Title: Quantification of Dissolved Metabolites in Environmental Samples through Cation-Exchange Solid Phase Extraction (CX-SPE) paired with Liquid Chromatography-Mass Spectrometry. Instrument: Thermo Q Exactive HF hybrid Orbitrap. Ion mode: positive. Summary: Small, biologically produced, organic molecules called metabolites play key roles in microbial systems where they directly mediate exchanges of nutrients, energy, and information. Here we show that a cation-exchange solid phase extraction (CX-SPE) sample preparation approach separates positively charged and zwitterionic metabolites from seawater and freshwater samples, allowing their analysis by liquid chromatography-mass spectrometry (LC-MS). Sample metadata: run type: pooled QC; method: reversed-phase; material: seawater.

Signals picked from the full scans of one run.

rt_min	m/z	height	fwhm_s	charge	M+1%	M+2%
1.07	240.181	7.5e6	2	1	9	-
1.07	212.149	1.3e6	2	1	10	-
1.08	131.075	4.6e7	3	1	5	-
1.08	137.046	3.0e7	2	1	5	-
1.09	146.555	1.8e6	2	-	-	-
1.09	135.047	1.7e6	2	-	-	-
1.09	314.092	1.6e6	2	1	15	5
1.09	199.181	1.0e6	2	1	15	-
1.09	256.054	8.9e5	3	1	11	-
1.09	232.081	8.8e5	2	2	21	-
1.09	157.084	7.9e5	3	1	7	-
1.09	114.092	6.7e5	3	-	-	-
1.09	127.050	1.3e6	2	1	7	-
1.09	231.084	7.5e5	2	1	11	14
1.10	128.071	9.9e5	2	1	8	64
1.11	284.099	4.9e6	2	1	10	-
1.11	152.057	3.3e6	2	1	5	-
1.11	146.081	9.9e5	3	1	6	-
1.11	151.042	9.4e5	2	1	7	-
1.12	174.137	4.2e6	3	1	8	-
1.12	128.131	2.2e6	2	1	7	-
1.13	112.040	1.1e6	2	1	5	-
1.13	166.086	1.0e7	3	1	10	-
1.13	120.081	7.5e6	3	1	8	-
1.13	103.055	7.8e5	3	1	8	-
1.14	206.139	7.7e6	2	1	9	-
1.15	96.045	4.6e6	3	1	4	-
1.17	314.092	1.1e6	3	-	-	-
1.19	252.109	1.2e7	3	1	11	-
1.19	136.062	4.2e6	3	1	5	-
1.21	101.060	8.9e5	4	-	-	-
1.22	130.008	2.0e6	90	-	-	-
1.22	157.084	1.8e6	3	1	6	-
1.22	135.102	4.2e6	3	1	6	-
1.22	180.159	6.6e5	3	1	10	-
1.22	131.974	6.5e5	186	-	-	-
1.26	158.961	6.6e5	175	-	-	-
1.28	158.118	6.6e5	3	1	7	-
1.29	194.118	8.4e6	3	1	11	-
1.30	137.046	1.8e6	3	1	5	13
1.30	143.107	1.3e6	3	1	8	-
1.32	166.123	2.4e7	3	1	11	1
1.32	239.149	5.9e6	3	1	11	1
1.32	121.065	3.5e6	3	1	7	-
1.32	284.207	3.0e6	3	1	13	-
1.32	261.131	2.5e6	3	1	9	-
1.32	256.176	2.1e6	3	1	11	-
1.33	100.076	7.3e6	3	1	5	-
1.34	101.060	1.3e6	4	1	4	-
1.34	111.044	6.8e5	3	1	6	-
1.34	298.186	6.1e5	3	1	13	-
1.35	115.076	1.2e6	3	1	6	-
1.36	232.154	5.0e7	5	1	12	1
1.36	184.133	1.6e6	3	1	10	-
1.37	127.050	2.5e6	3	1	4	-
1.37	312.012	6.3e5	3	1	11	-
1.37	321.022	1.5e6	3	1	13	6
1.37	362.048	8.3e5	3	1	15	7
1.38	126.092	2.6e6	4	1	7	-
1.41	237.087	6.6e5	3	1	12	-
1.42	239.175	7.4e6	2	1	12	1
1.44	117.103	1.0e6	3	1	5	-
1.45	136.051	1.0e6	3	1	5	-
1.49	130.159	2.8e6	3	1	8	-
1.57	149.117	7.6e5	4	1	8	-
1.57	171.099	1.2e6	5	1	7	-
1.60	245.186	2.1e6	3	1	12	-
1.63	114.092	2.5e7	4	1	0	-
1.63	115.095	1.6e6	4	1	3	-
1.63	283.175	2.0e6	3	1	13	-
1.63	198.149	7.0e5	3	1	12	-
1.64	300.202	3.5e6	3	1	12	1
1.64	328.233	1.4e6	3	1	15	-
1.64	305.157	1.5e6	4	1	13	-
1.65	101.024	6.4e5	3	-	-	-
1.68	115.076	8.0e5	5	-	-	-
1.69	264.069	5.6e6	3	1	14	4
1.69	302.196	1.1e6	3	1	16	-
1.70	102.092	1.8e6	5	1	5	-
1.76	227.053	6.7e5	3	1	7	-
1.77	215.125	8.0e5	6	1	11	-
1.78	295.129	6.3e6	4	1	16	1
1.80	130.159	2.9e6	4	1	8	-
1.92	205.097	3.3e6	3	1	12	1
1.92	188.071	3.1e6	4	1	10	-
1.93	140.107	6.3e6	7	1	8	-
1.96	259.148	8.6e5	111	-	-	-
1.98	159.113	7.4e5	4	1	7	-
2.03	191.084	1.2e6	2	1	14	-
2.04	169.102	5.9e6	3	1	16	1
2.04	151.091	5.3e6	3	1	16	1
2.04	149.023	1.8e6	5	1	8	-
2.04	168.096	1.3e6	3	-	-	-
2.05	150.085	1.5e6	4	-	-	-
2.09	163.050	8.2e5	3	1	8	-
2.10	122.060	2.7e6	4	1	7	-
2.10	327.202	7.2e5	4	1	13	-
2.11	344.228	2.8e6	4	1	15	2
2.11	372.259	7.9e5	4	-	-	-
2.12	298.097	1.4e7	3	1	12	4
2.12	136.062	1.2e6	3	1	5	-
2.14	349.183	9.0e5	5	-	-	-
2.22	227.175	7.2e6	4	1	13	-
2.23	137.164	1.0e6	4	1	7	-
2.36	116.107	1.1e6	4	1	6	-
2.36	151.091	6.2e5	4	1	14	-
2.48	184.133	2.4e6	4	1	9	-
2.55	125.060	8.7e5	5	1	8	-
2.62	174.113	6.9e5	4	1	8	-
2.81	388.254	1.5e6	6	-	-	-
2.85	184.133	1.8e6	5	1	10	-
2.93	128.107	6.0e5	7	1	8	-
2.95	142.070	9.0e5	4	-	-	-
2.95	247.085	9.2e5	4	1	9	-
2.96	163.133	5.0e7	5	1	9	1
2.96	185.115	1.8e7	5	1	9	-
2.96	180.159	6.1e6	5	1	8	1
2.96	107.071	5.8e6	4	1	4	1
2.97	208.191	9.5e6	6	1	10	1
2.97	130.562	8.5e5	4	-	-	-
2.99	158.003	2.4e6	243	-	-	-
3.04	197.097	8.4e5	4	1	10	-
3.04	151.091	7.1e5	4	1	11	-
3.05	150.085	7.9e5	4	-	-	-
3.05	196.091	8.8e5	4	-	-	-
3.24	123.044	1.1e6	6	-	-	-
3.33	136.103	6.5e5	4	1	10	-
3.34	138.091	7.7e5	10	1	8	-
3.35	135.097	3.9e6	4	1	9	2
3.35	176.554	1.2e6	126	2	12	-
3.35	259.148	9.4e5	41	1	14	-
3.42	142.123	7.0e5	5	1	8	-
3.43	300.069	2.0e6	4	1	17	4
3.55	90.526	1.1e6	286	-	-	-
3.55	251.185	6.4e5	8	1	15	-
3.57	300.069	3.5e7	4	1	17	4
3.57	322.051	1.5e6	3	1	17	5
3.58	417.549	1.3e6	11	2	25	-
3.59	179.064	7.9e5	6	1	10	5
3.65	432.281	1.3e6	5	1	20	4
3.72	217.107	2.8e6	4	1	10	1
3.72	262.165	1.0e6	4	1	12	-
3.72	239.089	8.3e5	4	1	10	-
3.72	234.134	6.8e5	4	1	10	-
3.80	139.075	3.4e6	5	1	8	-
3.81	121.065	8.9e5	5	1	9	-
3.87	300.069	4.1e6	3	1	17	4
3.88	183.078	8.0e6	4	1	7	1
3.88	155.047	1.0e6	4	1	4	-
3.89	98.985	2.6e6	4	-	-	-
3.91	146.060	1.2e6	4	1	8	-
3.99	207.159	6.2e5	4	1	11	-
4.01	137.060	8.1e5	4	1	8	-
4.09	144.138	1.9e6	5	1	8	-
4.16	476.307	1.4e6	4	1	20	-
4.23	383.153	2.5e6	3	1	15	3
4.26	424.557	6.8e5	7	2	27	-
4.32	144.982	1.2e7	3	1	4	46
4.32	121.966	8.0e5	3	-	-	-
4.33	182.154	8.3e5	7	1	11	-
4.34	148.076	1.1e6	4	1	9	-
4.47	172.076	5.6e6	4	1	12	1
4.47	177.127	8.4e5	4	1	12	-
4.51	520.333	1.2e6	3	1	22	5
4.57	152.107	1.0e6	7	-	-	-
4.61	230.085	6.7e5	4	1	11	5
4.71	430.558	6.3e5	6	2	28	-
4.73	328.100	1.0e6	3	1	17	3
4.74	166.086	5.0e6	3	1	9	-
4.76	166.080	6.5e5	1	-	-	-
4.78	166.080	2.0e6	3	1	9	-
4.79	198.128	4.1e6	4	1	15	1
4.79	564.360	6.3e5	3	1	27	5
4.81	160.076	2.4e6	5	1	11	-
4.83	328.101	1.7e6	3	1	17	4
4.90	181.102	1.3e7	3	1	16	1
4.90	171.568	1.3e6	4	2	13	-
4.91	182.154	4.4e6	6	1	11	1
4.91	134.090	2.9e6	3	1	8	5
4.91	151.055	2.3e6	4	2	12	-
4.91	135.097	1.7e6	4	1	12	-
4.91	133.084	1.5e6	3	1	8	16
4.91	182.106	1.4e6	3	1	14	-
4.91	180.096	1.2e6	4	-	-	-
4.92	171.149	4.6e7	5	1	10	-
4.95	228.069	1.3e6	5	1	11	-
5.05	160.076	1.7e6	5	1	10	-
5.06	135.081	1.6e6	5	1	10	-
5.14	144.138	6.8e5	5	1	8	-
5.15	213.160	6.0e5	4	1	12	-
5.17	209.201	1.1e6	21	-	-	-
5.23	161.096	7.4e5	3	1	10	-
5.27	328.100	3.4e6	2	1	18	4
5.32	150.085	3.0e6	3	1	9	-
5.33	149.060	2.1e6	3	1	8	-
5.33	233.079	1.5e6	3	1	12	-
5.33	211.097	7.0e5	3	1	12	-
5.34	328.100	3.3e6	3	1	19	4
5.39	151.091	2.0e6	3	1	9	-
5.41	280.133	3.8e6	3	1	19	2
5.44	146.060	1.5e6	3	1	7	-
5.61	191.107	9.3e5	3	1	10	-
5.72	95.050	1.0e6	7	-	-	-
5.83	95.050	9.7e5	21	-	-	-
5.87	161.060	1.3e6	3	1	10	-
5.89	196.170	8.3e5	10	1	12	-
6.00	453.344	7.3e6	3	1	25	4
6.00	475.326	1.4e6	3	1	25	3
6.00	498.402	1.1e6	3	1	27	4
6.00	227.176	1.0e6	3	2	25	-
6.08	149.096	9.0e5	4	1	9	-
6.13	167.070	7.5e5	3	1	10	-
6.34	95.050	8.2e5	1	-	-	-
6.35	95.050	8.4e5	7	-	-	-
6.37	173.060	7.4e6	3	1	12	1
6.42	171.035	6.1e5	221	-	-	-
6.44	111.040	3.4e6	82	-	-	-
6.44	185.167	1.0e6	3	1	18	-
6.45	184.170	3.0e8	4	1	12	1
6.45	367.332	9.9e6	3	1	23	2
6.45	229.228	2.0e6	4	1	15	-
6.45	173.102	1.1e6	3	2	20	-
6.45	206.152	8.2e5	3	1	14	-
6.45	225.196	7.3e5	4	1	19	-
6.46	90.526	8.3e5	41	-	-	-
6.46	97.992	5.7e6	262	-	-	-
6.46	154.990	2.5e6	258	1	3	6
6.47	145.035	1.3e6	406	-	-	-
6.50	95.050	8.2e5	24	-	-	-
6.51	199.030	8.5e5	214	-	-	-
6.68	209.201	6.5e5	69	-	-	-
6.71	229.032	9.3e5	3	1	13	4
6.87	95.050	7.3e5	9	-	-	-
6.90	298.157	7.4e5	3	1	21	-
6.93	163.075	8.1e5	3	1	10	-
6.93	261.110	7.5e5	3	1	12	-
6.94	199.181	2.2e7	4	1	12	1
6.95	194.154	2.6e6	5	1	11	-
6.96	244.191	7.2e5	3	1	13	-
7.02	192.138	8.0e5	3	1	11	-
7.05	163.075	7.8e5	3	1	10	-
7.05	261.110	1.1e6	3	1	14	-
7.05	239.128	9.3e5	3	1	12	-
7.05	284.186	6.1e5	3	1	14	-
7.08	298.157	6.6e5	3	1	26	-
7.19	196.170	1.6e7	4	1	13	1
7.21	215.053	1.5e6	3	1	15	5
7.22	158.154	1.6e6	4	1	9	-
7.29	187.075	1.1e6	3	1	11	-
7.38	104.031	6.8e5	169	-	-	-
7.43	194.154	9.8e5	4	1	12	-
7.44	94.046	7.3e5	150	-	-	-
7.47	149.023	6.2e5	3	1	9	-
7.49	123.041	1.1e6	252	-	-	-
7.50	241.228	1.3e6	3	1	14	-
7.51	196.170	9.5e7	3	1	13	1
7.51	110.020	3.4e6	234	-	-	-
7.51	391.332	1.3e6	3	1	26	4
7.51	218.152	8.4e5	3	1	11	-
7.52	180.045	1.5e6	80	-	-	-
7.52	102.034	2.6e7	171	-	-	-
7.52	122.547	9.7e6	112	-	-	-
7.52	208.040	2.3e6	124	1	7	-
7.53	102.536	2.2e6	171	-	-	-
7.53	167.013	9.9e6	235	-	-	-
7.55	336.196	9.1e5	3	1	26	3
7.64	123.049	1.1e6	100	-	-	-
7.65	198.185	1.6e7	3	1	13	1
7.65	139.018	9.6e6	152	-	-	-
7.65	173.030	8.0e5	222	-	-	-
7.65	164.067	7.6e5	138	-	-	-
7.68	278.027	4.2e6	7	1	11	5
7.68	209.077	1.2e6	4	-	-	-
7.69	188.563	4.8e6	3	-	-	-
7.69	167.549	1.6e6	3	2	12	-
7.69	176.554	1.0e6	7	-	-	-
7.70	361.121	1.3e6	4	-	-	-
7.70	370.067	8.8e5	7	1	19	-
7.70	714.178	6.9e5	4	1	33	-
7.70	362.113	6.9e5	4	2	38	-
7.71	339.069	4.8e6	6	-	-	-
7.71	282.076	3.6e6	4	2	24	-
7.71	231.116	2.0e6	4	1	13	-
7.71	454.132	1.2e6	3	2	55	-
7.71	236.072	1.1e6	4	1	15	-
7.71	294.603	1.1e6	5	-	-	-
7.71	542.123	9.5e5	5	1	25	52
7.71	352.630	9.2e5	4	-	-	-
7.71	487.152	7.7e5	4	-	-	-
7.71	275.589	7.3e5	6	-	-	-
7.71	446.146	4.4e7	3	2	47	-
7.71	552.687	3.0e7	3	2	58	-
7.71	360.118	2.1e7	4	2	37	-
7.71	339.604	1.2e7	4	2	32	-
7.71	447.144	5.8e6	3	2	55	-
7.71	438.157	4.6e6	3	2	51	-
7.71	253.576	2.7e6	6	2	24	-
7.71	368.104	2.4e6	3	2	38	-
7.71	511.125	2.3e6	4	1	22	11
7.71	544.698	1.4e6	3	2	75	-
7.71	315.095	7.2e5	5	1	21	-
7.72	214.089	5.7e8	4	1	11	5
7.72	118.065	1.1e8	3	1	8	-
7.72	158.027	3.0e7	3	1	6	4
7.72	141.001	1.8e7	3	1	6	5
7.72	95.050	1.3e7	3	1	6	-
7.72	659.228	4.8e6	3	2	76	-
7.72	361.116	2.8e6	4	2	37	-
7.72	215.087	1.9e6	3	-	-	-
7.72	427.172	1.9e6	3	1	25	8
7.72	340.602	1.6e6	4	2	45	-
7.72	439.154	1.0e6	2	2	58	-
7.72	489.147	7.9e5	3	1	28	20
7.72	215.090	4.4e6	3	-	-	-
7.72	352.129	2.1e6	4	-	-	-
7.72	199.054	1.3e6	3	-	-	-
7.72	462.154	8.0e5	3	2	42	-
7.72	182.027	6.5e5	3	-	-	-
7.72	552.152	6.4e5	4	-	-	-
7.72	355.613	6.1e5	3	2	41	-
7.72	259.148	6.0e5	4	-	-	-
7.73	380.095	1.8e6	5	1	17	7
7.73	449.154	1.1e6	3	1	16	-
7.73	340.072	6.7e5	6	-	-	-
7.74	196.048	2.7e6	6	2	18	-
7.75	274.090	3.0e7	6	2	24	-
7.75	275.088	2.8e6	6	1	3	-
7.75	266.101	2.0e6	5	2	29	-
7.75	262.582	1.1e6	5	-	-	-
7.75	197.067	8.3e5	6	-	-	-
7.75	276.086	7.5e5	6	-	-	-
7.75	317.091	6.2e5	6	-	-	-
7.75	167.549	1.6e6	4	2	13	-
7.75	190.058	7.0e5	4	2	16	-
7.76	188.062	3.0e7	7	2	17	-
7.76	208.575	7.1e6	4	2	22	-
7.76	180.073	2.0e6	4	2	14	-
7.76	189.060	1.6e6	4	2	17	-
7.76	319.054	3.2e6	7	1	13	4
7.81	276.015	1.2e6	11	1	14	10
7.83	97.992	5.2e6	338	-	-	-
7.84	143.040	1.7e6	120	-	-	-
7.89	158.003	1.0e6	13	-	-	-
7.90	255.159	1.7e6	3	1	15	-
7.91	125.986	1.9e6	263	-	-	-
7.94	154.990	2.2e6	384	-	-	-
7.95	226.180	1.5e6	4	1	13	-
7.95	244.191	1.3e6	4	1	14	-
7.96	206.154	1.3e6	3	1	13	-
7.98	158.003	1.0e6	32	-	-	-
8.01	149.023	2.2e6	4	1	7	-
8.01	177.055	1.1e6	4	1	10	-
8.01	223.097	6.8e5	5	1	15	-
8.06	190.541	8.0e5	3	2	22	-
8.08	199.030	7.7e5	168	-	-	-
8.09	95.050	7.6e5	13	-	-	-
8.18	123.041	9.5e5	39	1	13	-
8.22	239.107	6.6e5	3	1	15	-
8.23	225.196	8.0e6	21	1	14	1
8.28	145.035	1.2e6	235	-	-	-
8.30	95.050	6.4e5	7	-	-	-
8.39	200.572	6.7e5	3	2	22	-
8.40	239.110	2.2e6	3	1	12	4
8.45	228.196	2.3e6	9	1	13	-
8.52	173.030	8.6e5	311	-	-	-
8.52	158.003	8.6e5	4	-	-	-
8.53	172.170	6.3e5	3	1	11	-
8.54	276.015	2.3e6	7	-	-	-
8.59	158.003	8.7e5	21	-	-	-
8.61	123.041	9.4e5	63	1	2	-
8.67	233.154	1.3e6	3	1	15	-
8.71	237.091	6.5e6	3	1	16	1
8.71	255.102	4.9e6	3	1	17	1
8.71	208.568	1.2e6	3	2	22	-
8.74	269.154	2.0e6	6	1	20	2
8.74	314.212	8.7e5	6	1	20	-
8.77	235.076	1.9e6	3	1	16	-
8.77	253.086	1.1e6	3	1	16	-
8.83	274.274	7.8e5	7	1	16	-
8.96	314.185	1.0e6	3	1	24	5
8.98	158.003	7.4e5	8	-	-	-
9.00	283.133	8.3e5	3	1	19	-
9.01	237.128	1.9e6	3	1	18	-
9.01	265.123	1.1e6	3	1	21	-
9.01	228.105	2.3e6	3	1	11	4
9.04	274.274	9.2e6	4	1	17	1
9.07	230.248	7.0e5	4	1	16	-
9.11	382.057	1.9e6	4	1	21	9
9.11	393.286	6.4e5	3	1	23	-
9.22	290.269	1.0e6	4	1	17	-
9.30	188.564	6.5e5	22	-	-	-
9.32	164.067	8.3e5	393	-	-	-
9.41	241.173	8.4e5	9	-	-	-
9.42	283.133	1.2e6	3	1	19	-
9.42	265.123	8.8e5	3	1	17	-
9.55	167.013	9.6e6	415	-	-	-
9.58	460.270	4.2e6	3	1	27	4
9.58	415.212	2.8e6	3	1	26	4
9.58	432.239	2.7e6	3	1	26	4
9.71	123.041	8.7e5	15	1	11	-
